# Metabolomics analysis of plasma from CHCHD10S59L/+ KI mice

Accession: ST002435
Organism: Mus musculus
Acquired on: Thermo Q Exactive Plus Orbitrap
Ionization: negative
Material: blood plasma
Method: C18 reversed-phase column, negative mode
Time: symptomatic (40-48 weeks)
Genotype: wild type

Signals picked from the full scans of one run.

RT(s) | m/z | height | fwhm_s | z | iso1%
439 | 180.033 | 3.8e5 | 10 | 1 | 8
439 | 119.034 | 3.7e5 | 6 | - | -
441 | 118.926 | 2.8e5 | 1 | - | -
441 | 117.918 | 2.7e5 | 12 | - | -
442 | 341.088 | 1.7e5 | 3 | 1 | 19
443 | 118.926 | 2.7e5 | 2 | - | -
444 | 131.070 | 3.4e5 | 4 | 1 | 10
444 | 297.071 | 1.6e5 | 4 | - | -
445 | 201.889 | 1.3e5 | 12 | - | -
446 | 119.034 | 3.8e5 | 4 | - | -
446 | 203.056 | 2.0e5 | 21 | - | -
447 | 118.926 | 3.1e5 | 4 | - | -
449 | 170.082 | 2.8e5 | 4 | 1 | 10
449 | 738.345 | 2.1e5 | 3 | 2 | 83
449 | 317.092 | 2.1e5 | 6 | - | -
449 | 246.992 | 1.4e5 | 6 | - | -
449 | 119.034 | 3.6e5 | 5 | - | -
451 | 118.926 | 2.6e5 | 1 | - | -
451 | 412.175 | 1.8e5 | 3 | 1 | 22
452 | 202.018 | 1.7e5 | 5 | - | -
452 | 181.048 | 5.8e5 | 22 | 1 | 10
452 | 115.075 | 1.4e5 | 19 | - | -
453 | 243.135 | 2.7e5 | 3 | 1 | 11
453 | 97.065 | 1.4e5 | 18 | - | -
453 | 202.108 | 1.6e5 | 4 | - | -
453 | 291.099 | 1.4e5 | 4 | 1 | 19
453 | 117.918 | 2.9e5 | 10 | - | -
453 | 160.069 | 3.5e5 | 20 | - | -
454 | 118.926 | 3.1e5 | 3 | - | -
455 | 119.034 | 3.7e5 | 4 | - | -
455 | 118.926 | 2.9e5 | 1 | - | -
456 | 331.141 | 2.9e5 | 7 | 1 | 17
457 | 285.135 | 2.1e5 | 6 | 1 | 16
457 | 321.112 | 1.4e5 | 7 | - | -
457 | 328.990 | 1.4e5 | 4 | - | -
460 | 160.061 | 2.7e5 | 4 | - | -
461 | 295.140 | 3.1e5 | 5 | 1 | 15
461 | 61.987 | 3.2e5 | 71 | - | -
462 | 216.124 | 1.4e5 | 4 | - | -
462 | 235.072 | 1.9e5 | 4 | 1 | 18
462 | 119.034 | 3.8e5 | 5 | - | -
464 | 118.926 | 2.7e5 | 2 | - | -
464 | 281.115 | 1.5e5 | 4 | 1 | 21
464 | 186.113 | 4.4e5 | 19 | - | -
464 | 188.092 | 1.3e5 | 5 | - | -
465 | 165.019 | 2.8e5 | 46 | - | -
466 | 327.073 | 2.1e5 | 4 | 1 | 17
466 | 260.054 | 1.4e5 | 4 | - | -
467 | 113.023 | 1.9e5 | 6 | - | -
467 | 230.997 | 2.5e5 | 7 | 1 | 12
468 | 118.926 | 2.9e5 | 4 | - | -
468 | 119.034 | 3.6e5 | 7 | - | -
468 | 233.103 | 2.7e5 | 10 | 1 | 14
468 | 171.066 | 1.8e5 | 8 | - | -
470 | 212.093 | 2.4e5 | 4 | - | -
470 | 61.987 | 3.2e5 | 11 | - | -
470 | 261.008 | 1.5e5 | 5 | - | -
470 | 258.135 | 1.5e5 | 3 | - | -
471 | 480.162 | 1.4e5 | 3 | 1 | 23
471 | 118.926 | 2.9e5 | 3 | - | -
474 | 118.926 | 2.9e5 | 6 | - | -
474 | 226.070 | 1.8e5 | 4 | - | -
474 | 299.125 | 1.4e5 | 4 | 1 | 21
474 | 90.932 | 2.2e5 | 246 | - | -
475 | 178.977 | 1.9e5 | 295 | - | -
475 | 174.986 | 2.1e5 | 9 | - | -
475 | 290.035 | 3.9e5 | 5 | 1 | 12
476 | 226.108 | 4.8e5 | 3 | 1 | 12
476 | 173.994 | 3.3e5 | 9 | - | -
476 | 679.248 | 3.3e5 | 3 | 2 | 64
477 | 474.212 | 3.5e5 | 5 | 1 | 26
477 | 135.044 | 2.9e5 | 3 | - | -
477 | 252.088 | 1.6e5 | 3 | - | -
477 | 442.186 | 3.2e5 | 5 | 1 | 22
478 | 119.034 | 4.2e5 | 9 | - | -
478 | 241.119 | 1.8e5 | 3 | - | -
479 | 203.092 | 4.1e5 | 8 | 1 | 15
479 | 119.034 | 3.6e5 | 6 | - | -
480 | 283.083 | 1.5e5 | 4 | - | -
480 | 218.982 | 1.5e5 | 200 | - | -
481 | 118.926 | 2.7e5 | 3 | - | -
481 | 131.070 | 6.9e5 | 8 | - | -
481 | 213.077 | 2.8e5 | 10 | 1 | 12
482 | 190.050 | 1.8e5 | 3 | - | -
482 | 185.081 | 4.8e5 | 7 | - | -
482 | 233.103 | 3.8e5 | 5 | 1 | 13
483 | 118.926 | 2.8e5 | 2 | - | -
483 | 287.162 | 6.2e5 | 3 | 1 | 15
484 | 223.181 | 7.9e5 | 62 | - | -
484 | 383.160 | 1.5e5 | 4 | 1 | 15
485 | 61.987 | 3.2e5 | 26 | - | -
485 | 118.926 | 3.2e5 | 5 | - | -
485 | 192.928 | 2.0e5 | 255 | - | -
485 | 280.144 | 4.8e5 | 6 | 1 | 14
485 | 276.157 | 4.7e5 | 5 | 1 | 13
486 | 187.051 | 1.4e5 | 3 | - | -
486 | 258.135 | 1.5e5 | 3 | - | -
486 | 149.024 | 1.4e5 | 7 | - | -
486 | 119.034 | 3.8e5 | 4 | - | -
487 | 444.201 | 6.5e5 | 3 | 1 | 20
487 | 226.070 | 3.0e5 | 4 | - | -
489 | 96.968 | 3.3e5 | 35 | - | -
489 | 249.088 | 3.5e5 | 3 | 1 | 15
489 | 134.864 | 2.2e5 | 208 | - | -
489 | 104.927 | 1.6e5 | 249 | - | -
489 | 279.990 | 1.5e5 | 8 | - | -
490 | 119.034 | 3.7e5 | 6 | - | -
490 | 361.118 | 1.9e5 | 5 | - | -
491 | 215.092 | 2.6e5 | 11 | 1 | 14
491 | 118.926 | 2.8e5 | 3 | - | -
492 | 287.125 | 2.6e5 | 4 | - | -
493 | 216.124 | 6.2e5 | 5 | 1 | 13
493 | 269.115 | 1.2e5 | 4 | - | -
493 | 339.166 | 3.1e5 | 4 | 1 | 17
494 | 255.088 | 5.2e5 | 5 | 1 | 14
494 | 184.097 | 1.3e5 | 3 | - | -
496 | 228.124 | 1.6e5 | 4 | - | -
496 | 371.902 | 1.6e5 | 73 | - | -
496 | 118.926 | 3.2e5 | 6 | - | -
497 | 214.108 | 4.5e5 | 4 | 1 | 12
497 | 178.948 | 1.4e5 | 68 | - | -
497 | 361.106 | 1.4e5 | 4 | - | -
498 | 164.927 | 3.7e5 | 162 | - | -
498 | 257.151 | 1.4e5 | 3 | - | -
499 | 710.817 | 3.3e5 | 3 | 2 | 67
499 | 211.918 | 2.0e5 | 140 | - | -
499 | 119.034 | 3.9e5 | 7 | - | -
499 | 118.926 | 3.3e5 | 3 | - | -
501 | 241.120 | 8.3e5 | 3 | 1 | 12
502 | 217.108 | 1.5e5 | 5 | - | -
502 | 198.113 | 4.7e5 | 3 | 1 | 13
502 | 385.103 | 3.3e5 | 3 | 1 | 20
502 | 185.081 | 2.3e5 | 14 | - | -
503 | 660.293 | 4.5e5 | 3 | 2 | 70
503 | 118.926 | 3.1e5 | 4 | - | -
503 | 398.102 | 3.2e5 | 4 | 1 | 20
503 | 197.043 | 1.3e5 | 6 | - | -
504 | 186.077 | 2.0e5 | 13 | 1 | 12
506 | 118.926 | 3.1e5 | 4 | - | -
506 | 347.129 | 1.5e5 | 4 | 1 | 22
506 | 138.019 | 6.2e5 | 4 | 1 | 7
506 | 840.837 | 1.6e5 | 3 | 2 | 99
506 | 227.092 | 1.5e5 | 8 | - | -
506 | 837.829 | 1.3e5 | 3 | 2 | 72
507 | 829.846 | 7.4e5 | 3 | 2 | 83
507 | 845.311 | 1.3e5 | 3 | 2 | 75
507 | 142.086 | 1.8e5 | 13 | - | -
507 | 396.124 | 1.8e5 | 3 | 1 | 22
507 | 215.092 | 4.3e5 | 5 | 1 | 11
509 | 287.114 | 1.4e5 | 4 | - | -
509 | 158.978 | 3.7e5 | 91 | - | -
509 | 215.103 | 2.5e5 | 5 | - | -
509 | 117.018 | 2.1e5 | 160 | - | -
509 | 215.002 | 7.8e5 | 5 | 1 | 9
509 | 456.201 | 1.7e5 | 4 | 1 | 26
510 | 237.086 | 2.0e5 | 5 | - | -
510 | 495.120 | 1.3e5 | 4 | 1 | 28
510 | 118.926 | 3.2e5 | 3 | - | -
511 | 199.061 | 1.9e5 | 4 | - | -
511 | 203.092 | 6.3e5 | 8 | - | -
511 | 117.918 | 4.1e5 | 62 | - | -
511 | 530.238 | 1.3e5 | 4 | 1 | 25
512 | 260.054 | 2.2e5 | 4 | - | -
512 | 146.960 | 4.3e5 | 151 | - | -
512 | 231.087 | 1.6e5 | 5 | - | -
513 | 175.959 | 2.1e5 | 80 | - | -
513 | 316.948 | 1.7e5 | 29 | - | -
513 | 130.086 | 1.4e5 | 3 | - | -
513 | 494.178 | 1.4e5 | 3 | 1 | 20
513 | 246.887 | 1.3e5 | 90 | - | -
513 | 219.030 | 3.6e5 | 8 | 1 | 8
513 | 118.926 | 3.2e5 | 5 | - | -
513 | 247.119 | 1.9e5 | 4 | - | -
513 | 193.951 | 1.4e5 | 58 | - | -
514 | 187.097 | 4.3e5 | 4 | 1 | 10
514 | 240.052 | 4.0e5 | 3 | - | -
514 | 248.961 | 3.6e5 | 36 | - | -
514 | 173.926 | 2.2e5 | 145 | - | -
514 | 243.135 | 1.4e5 | 5 | - | -
514 | 242.944 | 7.0e5 | 54 | - | -
514 | 283.130 | 4.4e5 | 4 | 1 | 13
514 | 242.104 | 2.2e5 | 5 | - | -
514 | 378.919 | 1.3e5 | 27 | - | -
515 | 219.951 | 1.5e5 | 112 | - | -
515 | 180.972 | 3.6e5 | 40 | - | -
515 | 383.193 | 2.1e5 | 3 | - | -
515 | 240.124 | 1.6e5 | 4 | - | -
515 | 160.976 | 3.0e5 | 51 | - | -
515 | 310.932 | 2.4e5 | 37 | - | -
515 | 166.924 | 1.4e5 | 123 | - | -
516 | 304.915 | 1.5e5 | 41 | - | -
516 | 768.330 | 1.3e5 | 2 | 1 | 61
516 | 288.146 | 1.6e5 | 3 | - | -
517 | 226.108 | 4.1e5 | 3 | - | -
517 | 345.110 | 3.1e5 | 3 | 1 | 20
517 | 315.157 | 1.9e5 | 20 | - | -
517 | 84.989 | 2.3e5 | 35 | - | -
518 | 363.063 | 6.1e5 | 5 | - | -
518 | 399.118 | 3.6e5 | 4 | 1 | 25
518 | 118.926 | 3.6e5 | 6 | - | -
